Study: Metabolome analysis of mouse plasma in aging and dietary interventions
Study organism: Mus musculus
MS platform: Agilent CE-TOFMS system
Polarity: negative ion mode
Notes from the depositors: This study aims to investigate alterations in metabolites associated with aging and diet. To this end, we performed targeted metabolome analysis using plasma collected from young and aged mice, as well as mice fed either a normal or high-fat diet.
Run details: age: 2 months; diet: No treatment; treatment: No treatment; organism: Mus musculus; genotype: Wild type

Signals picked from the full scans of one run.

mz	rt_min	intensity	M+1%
61.353	5.16	2.0e3	-
117.959	5.16	1.5e3	-
194.983	5.18	2.3e3	-
294.981	5.18	1.7e3	-
60.863	5.22	2.7e3	-
121.803	5.24	1.5e3	-
59.949	5.25	7.5e3	-
60.726	5.25	3.3e3	-
134.047	5.25	2.7e3	-
118.489	5.25	1.9e3	-
118.286	5.27	2.0e3	-
89.024	5.28	1.3e3	-
59.900	5.29	8.4e3	-
121.143	5.29	2.8e3	-
60.210	5.30	6.5e3	-
121.181	5.30	2.6e3	-
120.280	5.31	5.4e3	-
60.346	5.31	5.0e3	-
118.311	5.31	2.0e3	-
61.892	5.32	1.3e3	-
121.572	5.34	1.7e3	-
119.834	5.35	8.3e3	-
60.853	5.35	2.8e3	-
121.316	5.35	2.0e3	-
92.357	5.36	3.3e3	-
60.663	5.36	3.3e3	-
118.255	5.36	2.0e3	-
118.565	5.36	1.8e3	-
92.586	5.38	1.7e3	-
92.626	5.38	1.7e3	-
62.167	5.38	1.3e3	-
60.437	5.39	4.3e3	-
60.527	5.39	3.9e3	-
60.184	5.40	6.8e3	-
120.319	5.41	4.8e3	-
92.291	5.41	3.6e3	-
194.988	5.41	2.3e3	-
118.172	5.41	2.0e3	-
61.910	5.41	1.4e3	-
62.089	5.41	1.3e3	-
58.686	5.42	3.9e3	-
121.303	5.42	2.0e3	-
61.508	5.42	1.7e3	-
89.027	5.42	1.4e3	-
60.917	5.44	2.5e3	-
118.647	5.44	1.9e3	-
121.502	5.44	1.7e3	-
124.035	5.45	2.9e3	-
60.754	5.47	3.0e3	-
60.166	5.49	7.1e3	-
92.285	5.49	3.6e3	-
122.036	5.49	2.7e3	-
62.027	5.49	2.4e3	-
118.387	5.50	1.9e3	-
123.993	5.50	1.9e3	-
118.856	5.50	1.6e3	-
121.803	5.50	1.4e3	-
86.002	5.50	1.3e3	-
106.021	5.51	1.9e3	-
73.030	5.51	1.4e3	-
121.598	5.53	1.7e3	-
61.217	5.54	2.2e3	-
118.463	5.54	2.0e3	-
92.648	5.54	1.6e3	-
62.140	5.56	1.3e3	-
77.997	5.57	4.9e3	-
92.424	5.57	2.6e3	-
77.023	5.57	1.4e3	-
121.970	5.57	1.4e3	-
94.996	5.57	1.3e3	-
60.346	5.59	5.1e3	-
121.842	5.59	1.4e3	-
77.999	5.61	4.2e3	-
60.781	5.61	2.9e3	-
120.574	5.63	3.5e3	-
61.244	5.63	2.2e3	-
66.000	5.63	1.4e3	-
124.035	5.64	3.1e3	-
61.263	5.64	2.3e3	-
58.479	5.64	1.9e3	-
120.497	5.65	4.0e3	-
91.034	5.65	2.4e3	-
123.993	5.65	2.0e3	-
60.595	5.66	3.5e3	-
120.172	5.67	7.2e3	-
60.953	5.68	2.5e3	-
118.400	5.68	2.0e3	-
682.031	5.70	1.6e3	-
121.874	5.70	1.4e3	-
120.210	5.71	6.8e3	-
106.025	5.71	2.1e3	-
61.673	5.71	1.6e3	-
94.991	5.71	1.4e3	-
58.606	5.73	3.4e3	-
60.863	5.73	2.7e3	-
194.989	5.73	2.2e3	-
118.565	5.73	1.8e3	-
121.842	5.73	1.3e3	-
118.977	5.74	1.7e3	-
119.987	5.75	6.3e3	-
